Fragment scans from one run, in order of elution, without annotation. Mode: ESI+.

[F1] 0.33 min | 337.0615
strong (>30%): 337.0613
medium (5-30%): 132.0031 138.0524 146.0187 175.0452 178.0084 203.0764 204.0240 217.0556 221.0871 233.0506 247.0660 279.0559
weak (<5%): 62.9823 160.0342 164.0291 221.0523 261.0453

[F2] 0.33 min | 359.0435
strong (>30%): 269.0479 359.0431
medium (5-30%): 62.9824 132.0031 199.9902 204.0240 255.0325 257.0479 287.0585 301.0376
weak (<5%): 134.0186 138.0524 146.0186 160.0342 189.0607 226.0060 271.0637 315.0533

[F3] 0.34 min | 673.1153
strong (>30%): 315.0793 337.0615 381.0250
medium (5-30%): 199.9905 204.0239
weak (<5%): 279.0568 359.0422

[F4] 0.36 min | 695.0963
strong (>30%): 269.0479 315.0819 337.0624 359.0435 403.0074
medium (5-30%): 64.9060 73.0238 128.8369 169.1716 199.9898 204.0236 344.3134 359.0032 409.3226
weak (<5%): 51.9383

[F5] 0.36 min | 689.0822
strong (>30%): 315.0793
medium (5-30%): 353.0356 396.9908
weak (<5%): 182.0424 315.0422

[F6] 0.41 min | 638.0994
strong (>30%): 160.0602 293.0973
medium (5-30%): 132.0654

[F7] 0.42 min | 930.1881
strong (>30%): 160.0602 293.0973
medium (5-30%): 132.0652

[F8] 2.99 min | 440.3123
strong (>30%): 227.1748 440.3117
medium (5-30%): 53.9209 68.9048 77.0920 77.0960 89.0739 196.1322 214.1428 308.3630 341.1893

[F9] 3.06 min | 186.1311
strong (>30%): 61.0111 79.0215 93.0370 163.1145
medium (5-30%): 62.9906 75.0268 77.0061 77.0914 81.0010 84.9604 95.0166 107.0529 121.0684 145.1044 175.0321

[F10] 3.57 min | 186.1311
strong (>30%): 61.0111 79.0215 93.0370 163.1147
medium (5-30%): 62.9904 75.0266 77.0059 84.9601 95.0163 107.0524 127.0941 145.1042
weak (<5%): 81.0005 181.1252

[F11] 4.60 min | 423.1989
strong (>30%): 423.1985
medium (5-30%): 77.0868 90.1167 147.9414 162.0522 308.3423 377.2600

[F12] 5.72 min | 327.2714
strong (>30%): 95.0163
medium (5-30%): 77.0058 77.0911 109.9834 165.9948 201.8849 262.8947 263.8904 308.3752 322.7259 327.2705

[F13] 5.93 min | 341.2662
strong (>30%): 341.2658
medium (5-30%): 77.1000 85.0763 86.0606 103.0870 108.0829 115.9473 118.1057 119.0426 310.3116

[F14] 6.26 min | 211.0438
strong (>30%): 119.9571 137.9674 152.0065
medium (5-30%): 120.9650 151.0112 168.0765 169.0798 169.9843 187.9943
weak (<5%): 160.9836

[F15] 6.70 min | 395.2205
strong (>30%): 116.9721 158.9944 173.0103 174.9898 177.0056 189.0053 313.1662 331.1773 349.1873
medium (5-30%): 116.9846 131.0001 145.0161 157.0155 170.9949 185.0109 187.0264 203.0213 367.1972

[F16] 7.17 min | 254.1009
strong (>30%): 195.0119 254.1017
medium (5-30%): 57.0167 98.0013 237.0239

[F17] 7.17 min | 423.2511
strong (>30%): 173.0104 174.9901 177.0054 189.0052 341.1978 359.2083 377.2204
medium (5-30%): 116.9722 116.9847 145.0159 158.9953 181.0519 185.0105 187.0265 191.0212 195.0679 199.0261 203.0205

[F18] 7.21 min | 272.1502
strong (>30%): 230.1403 272.1499
medium (5-30%): 149.0713 231.1238

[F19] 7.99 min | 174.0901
strong (>30%): 174.0900
medium (5-30%): 77.1040 92.0374 133.0632 147.0788
weak (<5%): 84.9848 145.1255

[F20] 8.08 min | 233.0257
strong (>30%): 87.9775 104.0087
medium (5-30%): 77.0997 83.0609 105.0039 115.0778 147.0139 150.0660

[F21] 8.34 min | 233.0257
strong (>30%): 87.9774 104.0086 147.0141
medium (5-30%): 83.0609 105.0039 148.0876 150.0662
weak (<5%): 130.0438 193.8701

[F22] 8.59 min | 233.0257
strong (>30%): 87.9774 104.0086
medium (5-30%): 64.0266 77.0959 83.0608 84.0641 105.0037 147.0141 150.0661 151.0701

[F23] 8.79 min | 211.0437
strong (>30%): 152.0064 170.0297
medium (5-30%): 77.0897 84.0736 128.9138 150.1438 151.0110

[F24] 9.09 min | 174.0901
strong (>30%): 174.0898
medium (5-30%): 58.9160 92.0374 120.9925 130.0521 132.0561 133.0633 147.0789
weak (<5%): 60.0482 146.8165

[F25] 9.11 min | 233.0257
strong (>30%): 87.9775 104.0086
medium (5-30%): 77.0912 83.0610 105.0036 147.0138 150.0659 216.0188
weak (<5%): 111.0570

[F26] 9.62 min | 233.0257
strong (>30%): 87.9774 104.0085
medium (5-30%): 77.0762 83.0610 105.0037 111.0760 147.0134 148.0879 150.0663

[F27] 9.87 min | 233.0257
strong (>30%): 87.9775 104.0086
medium (5-30%): 77.0733 83.0607 105.0039 147.0140 150.0658
weak (<5%): 62.9824 77.0696 124.0873 137.9971

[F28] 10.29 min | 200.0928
strong (>30%): 66.0345 118.0402 118.0528 136.0504 159.0662 160.0742 200.0901
medium (5-30%): 77.0263 109.0398 132.0559 133.0631 136.0623 158.0714 159.0791 178.1949 193.9410
weak (<5%): 52.9625

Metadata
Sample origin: Homo sapiens
MS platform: Q Exactive
Sample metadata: time: visit T2; clinical group: rheumatoid arthritis; treatment: anti-inflammatory diet; extract: methanol-water (1:1); method: C18 reverse phase, ESI positive, Q Exactive; material: blood plasma
Dataset: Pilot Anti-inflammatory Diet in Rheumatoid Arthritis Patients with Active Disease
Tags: rheumatoid arthritis, diet
